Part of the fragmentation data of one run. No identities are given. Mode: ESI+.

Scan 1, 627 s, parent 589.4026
589.4104 | 100; 587.5555 | 50; 587.4273 | 16; 312.3275 | 13; 455.1210 | 13; 415.1758 | 11; 214.1255 | 9; 486.2517 | 8; 275.1093 | 8; 529.2600 | 8; 586.4353 | 7; 255.7381 | 7; 298.9685 | 7; 161.0178 | 6

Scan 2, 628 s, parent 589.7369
587.5469 | 100; 226.9484 | 37; 312.3253 | 32; 586.3456 | 26; 266.8462 | 25; 175.1398 | 25; 199.0312 | 20; 378.3302 | 20; 157.1301 | 19; 587.3485 | 19; 218.9215 | 18; 375.8246 | 18; 252.2331 | 18; 507.4176 | 18

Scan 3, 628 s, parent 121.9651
121.9658 | 100; 103.9564 | 5; 82.0647 | 3

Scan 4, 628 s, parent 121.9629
121.9651 | 100; 80.9383 | 2

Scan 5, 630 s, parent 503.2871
501.3870 | 100; 457.2909 | 71; 233.0228 | 60; 458.2920 | 54; 501.3381 | 44; 361.2805 | 43; 298.9747 | 37; 190.0238 | 33; 459.2743 | 33; 422.2393 | 32; 501.2974 | 32; 90.9776 | 31; 358.0787 | 31; 231.1061 | 29

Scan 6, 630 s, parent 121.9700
82.0555 | 100

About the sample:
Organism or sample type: Homo sapiens
Instrument: maXis impact HD
Study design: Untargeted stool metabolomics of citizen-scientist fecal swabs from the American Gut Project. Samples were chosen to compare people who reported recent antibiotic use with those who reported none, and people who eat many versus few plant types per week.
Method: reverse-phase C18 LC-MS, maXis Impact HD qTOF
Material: stool (fecal swab)
Extract: 90% ethanol-water
Dataset: American Gut Phase 1 - Metabolomics
